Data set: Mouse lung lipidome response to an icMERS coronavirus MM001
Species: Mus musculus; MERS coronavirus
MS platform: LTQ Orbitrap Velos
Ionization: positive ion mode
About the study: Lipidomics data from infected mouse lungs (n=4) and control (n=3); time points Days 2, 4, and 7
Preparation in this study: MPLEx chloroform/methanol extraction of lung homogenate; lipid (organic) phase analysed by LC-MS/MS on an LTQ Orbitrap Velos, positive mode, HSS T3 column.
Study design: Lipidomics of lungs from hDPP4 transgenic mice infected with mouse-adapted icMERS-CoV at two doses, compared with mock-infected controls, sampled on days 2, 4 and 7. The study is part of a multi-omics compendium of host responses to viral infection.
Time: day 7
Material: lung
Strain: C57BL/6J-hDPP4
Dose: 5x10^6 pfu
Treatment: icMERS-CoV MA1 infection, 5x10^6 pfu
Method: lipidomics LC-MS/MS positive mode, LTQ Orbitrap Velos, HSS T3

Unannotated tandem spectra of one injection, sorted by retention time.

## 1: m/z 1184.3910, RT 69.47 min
m/z = 501.5336,530.8396,532.5991,557.5464,571.6501,573.6595,576.6199,577.5768,578.5143,716.7972,719.8905,1148.7714,1166.2716,1167.2665
norm. int. = 13,16,10,100,14,17,16,10,16,10,10,11,31,13

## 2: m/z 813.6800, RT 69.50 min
m/z = 184.0504,184.9041,531.6862,628.6342,753.7914,754.7798,755.8993,795.8300
norm. int. = 100,4,1,3,1,1,2,38

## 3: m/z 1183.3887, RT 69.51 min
m/z = 501.5291,545.8756,554.7181,556.6315,557.5720,571.6878,572.6293,574.5589,580.6859,600.6207,606.7214,1123.2180,1165.3082,1166.2814
norm. int. = 23,20,18,22,53,65,64,17,20,31,16,50,100,40

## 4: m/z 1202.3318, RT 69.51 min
m/z = 281.0328,282.0441,295.0701,325.0009,341.0583,342.0183,355.0764,356.0867,429.1263,430.1545,503.2036,504.2559,1185.2499,1186.4183
norm. int. = 53,21,8,14,33,12,76,30,100,55,55,30,12,41

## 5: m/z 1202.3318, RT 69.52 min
m/z = 249.0133,267.0862,281.1205,325.0994,327.0649,341.1972,355.1444,415.1296,429.1992,503.1998,651.0771,1169.3682,1184.2410,1185.4037
norm. int. = 4,8,38,8,9,39,64,7,100,58,6,13,10,26

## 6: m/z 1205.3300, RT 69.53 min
m/z = 281.1127,341.1909,355.1111,356.1673,357.1885,429.1417,430.1536,431.1495,503.1732,504.1602,505.1993,506.2479,1187.3921,1188.4142
norm. int. = 61,31,88,47,32,96,100,77,49,38,31,32,27,59

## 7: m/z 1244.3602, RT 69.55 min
m/z = 481.4835,578.6213,594.6250,608.6537,616.7147,617.7212,618.7094,619.4998,634.6132,635.5475,636.6252,1184.9803,1194.3356,1227.4050
norm. int. = 17,19,35,22,63,32,41,25,18,30,44,23,22,100

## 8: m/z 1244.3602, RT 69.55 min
m/z = 596.5922,611.6445,616.6100,617.5972,635.5424,637.5881,668.7004,678.8320,875.9185,933.8987,1142.3627,1208.5026,1226.3984,1227.4088
norm. int. = 6,17,100,69,8,11,6,13,7,8,7,9,33,11

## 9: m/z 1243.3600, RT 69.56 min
m/z = 610.6582,616.6619,617.5092,634.6200,636.6903,637.8531,640.5956,644.5709,654.9691,656.0796,660.7320,1208.3425,1225.4714,1226.6849
norm. int. = 15,100,12,4,21,7,5,5,5,6,6,4,14,5

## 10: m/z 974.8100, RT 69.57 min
m/z = 623.6453,624.6544,625.6741,626.6995,627.6879,650.7388,651.7195,652.6949,653.6899,676.7026,677.6842,939.9796,956.9375,957.9313
norm. int. = 7,16,11,9,7,7,34,71,46,14,11,7,74,100

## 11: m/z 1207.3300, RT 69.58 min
m/z = 281.1124,283.1574,343.1603,355.2242,356.1440,357.1950,429.1704,430.2008,431.2517,432.1765,505.2601,506.2617,1189.3563,1190.3550
norm. int. = 58,54,43,64,56,88,63,83,100,72,65,77,53,93

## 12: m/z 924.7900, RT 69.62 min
m/z = 577.7079,578.6729,600.6987,601.7053,602.7100,621.6721,625.7256,626.7271,627.7081,669.6774,889.9978,907.1171,907.9784,908.7186
norm. int. = 5,6,11,11,7,7,7,17,16,6,6,19,100,4

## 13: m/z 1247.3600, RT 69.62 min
m/z = 596.7137,617.8502,618.9935,620.6263,623.7621,624.8213,640.4750,641.8669,642.9192,670.7371,886.8035,972.9663,1004.7255,1229.2020
norm. int. = 75,46,47,42,41,73,49,51,52,45,33,50,33,100

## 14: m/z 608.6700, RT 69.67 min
m/z = 590.8250,591.7456
norm. int. = 100,83

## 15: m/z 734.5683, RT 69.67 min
m/z = 184.1534,496.5050,673.8394,676.7529,699.8616,715.9539,716.9500,717.8386
norm. int. = 100,1,1,1,1,5,8,7

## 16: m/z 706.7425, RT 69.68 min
m/z = 95.0856,97.1012,104.1073,109.1012,111.1171,121.1009,123.1168,124.9999,184.0732,185.0771,366.4085,632.7044,688.7306,706.7499
norm. int. = 2,2,1,4,1,2,3,4,100,1,2,2,1,13

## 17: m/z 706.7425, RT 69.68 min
m/z = 167.1046,184.0469,549.7241,580.5267,592.7311,593.8485,613.7235,632.8018,646.7942,653.7944,671.8080,687.8513,688.9839,689.8329
norm. int. = 3,10,1,1,1,1,2,3,2,11,100,2,17,35

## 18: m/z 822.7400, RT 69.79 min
m/z = 521.6185,522.5912,523.6082,524.6210,525.5925,547.5715,548.6487,549.6068,550.6068,551.6058,575.6501,576.6600,577.6096,805.8817
norm. int. = 6,17,38,66,63,19,74,100,51,54,16,74,90,31

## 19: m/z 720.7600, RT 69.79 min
m/z = 95.0853,97.1013,109.1009,111.1177,123.1164,124.9997,154.1428,155.1177,165.0898,184.0732,185.0770,621.6768,643.0356,720.7601
norm. int. = 2,2,2,1,2,3,1,2,1,100,2,1,1,19

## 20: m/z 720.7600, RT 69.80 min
m/z = 184.0849,255.3125,283.2997,325.3392,367.3770,409.3973,423.4293,437.4685,479.5731,493.4495,633.7693,685.9073,702.6516,703.7847
norm. int. = 9,3,4,4,3,3,3,3,3,3,3,16,20,100

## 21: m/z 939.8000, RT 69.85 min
m/z = 575.6788,631.6460,635.8431,641.5801,852.2163,879.7479,881.1899,882.1964,884.1589,893.8982,904.0659,921.1340,922.0292,923.0233
norm. int. = 11,5,5,15,5,76,10,11,5,5,9,31,100,19

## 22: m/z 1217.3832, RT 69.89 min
m/z = 281.0990,282.0152,282.9390,295.0662,296.0988,297.1425,369.1479,370.1262,371.2203,609.4714,610.7101,611.7416,1200.1781,1201.2389
norm. int. = 61,20,16,89,31,17,100,55,41,7,17,20,17,29

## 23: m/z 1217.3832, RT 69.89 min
m/z = 267.1004,280.9910,282.1667,295.1945,296.1050,355.0859,369.1683,370.1469,443.3102,568.6914,582.2419,610.6171,666.1059,1053.4846
norm. int. = 6,44,22,49,37,10,100,64,9,6,6,15,11,6

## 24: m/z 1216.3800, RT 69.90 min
m/z = 265.0911,281.1501,295.0979,355.2012,368.4279,369.1861,443.2039,517.2648,627.6370,636.8131,655.5951,1158.3322,1198.0289,1199.2537
norm. int. = 10,34,56,4,4,100,10,4,4,3,3,3,10,6

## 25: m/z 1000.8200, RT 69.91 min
m/z = 650.6522,651.7333,652.7048,653.6559,654.7690,655.7137,676.6531,677.7179,678.6998,679.6680,680.7589,965.9772,983.0393,983.9670
norm. int. = 6,10,13,13,9,9,5,16,35,40,4,6,6,100

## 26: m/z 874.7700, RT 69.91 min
m/z = 184.1847,573.6517,574.6616,575.6501,576.6772,577.6785,600.7006,601.6949,602.6819,603.6589,839.9335,856.8822,857.9434,858.9148
norm. int. = 3,10,36,45,28,32,5,18,40,48,12,7,100,2

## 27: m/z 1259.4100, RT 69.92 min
m/z = 597.6036,608.5927,624.7781,632.6564,636.6014,652.6469,655.5593,656.6454,658.7800,678.9390,679.8428,1199.2294,1241.3744,1242.1935
norm. int. = 19,28,43,43,50,30,26,23,42,100,85,19,43,30

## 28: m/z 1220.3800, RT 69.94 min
m/z = 281.2141,283.2080,295.2502,296.2094,297.1414,369.3286,370.2850,371.2636,373.2350,518.5571,608.6578,611.6886,636.7759,1202.5592
norm. int. = 54,65,85,73,59,43,100,55,36,36,64,37,60,39

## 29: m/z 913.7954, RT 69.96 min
m/z = 557.6915,577.7932,593.6608,614.7945,631.7684,633.7355,816.0779,853.2719,853.9910,856.0038,878.1543,895.2427,896.0536,897.0182
norm. int. = 8,10,8,8,10,9,8,8,18,12,12,56,100,64

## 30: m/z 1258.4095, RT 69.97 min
m/z = 580.8129,622.6935,636.6186,647.5443,655.5851,658.6604,678.9474,681.7684,683.7422,698.7097,978.8014,1198.3346,1240.3333,1250.4683
norm. int. = 12,11,16,15,22,10,100,10,13,12,12,36,24,11
